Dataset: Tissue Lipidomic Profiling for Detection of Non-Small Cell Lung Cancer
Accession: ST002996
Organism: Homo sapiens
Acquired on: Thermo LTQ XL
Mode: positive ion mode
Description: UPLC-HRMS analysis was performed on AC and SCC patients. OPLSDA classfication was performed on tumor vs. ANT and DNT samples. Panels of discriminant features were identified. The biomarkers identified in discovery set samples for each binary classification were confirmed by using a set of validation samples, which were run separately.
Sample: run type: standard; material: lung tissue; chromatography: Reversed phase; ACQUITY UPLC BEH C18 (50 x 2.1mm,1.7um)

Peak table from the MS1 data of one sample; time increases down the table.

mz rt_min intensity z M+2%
264.2681 7.40 7.5e6 1 -
502.4977 7.40 6.0e6 1 8
765.6428 7.40 2.2e6 - -
282.2787 7.40 2.0e6 1 -
134.6277 7.40 9.3e5 - -
623.6080 7.40 8.8e5 - -
490.4985 7.40 7.9e5 1 -
130.1251 7.40 7.7e5 - -
121.9972 7.40 7.0e5 - -
902.6154 7.40 5.6e5 1 -
122.0813 7.44 7.3e6 - -
596.5720 7.44 3.3e6 - -
738.6237 7.44 2.8e6 1 -
236.1492 7.44 9.0e5 - -
597.5952 7.44 7.2e5 1 -
102.0918 7.47 3.1e6 - -
943.8399 7.47 2.9e6 1 -
640.6232 7.53 9.3e5 1 -
998.2877 7.57 7.1e5 1 69
537.5354 7.91 5.2e5 1 -
550.6286 8.02 7.2e5 1 -
122.0814 8.09 5.6e6 - -
764.6395 8.09 4.2e6 - -
787.6250 8.09 5.4e5 - -
118.0865 8.23 1.9e6 - -
522.5974 8.38 1.4e7 1 8
589.5664 8.45 4.4e6 1 10
611.5484 8.45 2.5e6 1 10
684.2034 8.52 8.7e7 1 47
786.6217 8.52 1.1e6 - -
760.6061 8.55 7.7e5 - -
766.6459 8.55 6.2e5 - -
640.6235 8.76 3.8e6 1 12
596.5977 9.40 1.6e7 1 9
665.5324 9.51 8.4e5 1 -
612.5924 9.58 1.0e6 1 -
752.6395 9.69 7.3e5 1 16
778.6551 9.72 1.1e6 1 15
588.5325 9.76 2.2e6 1 9
566.5507 9.76 9.4e5 1 -
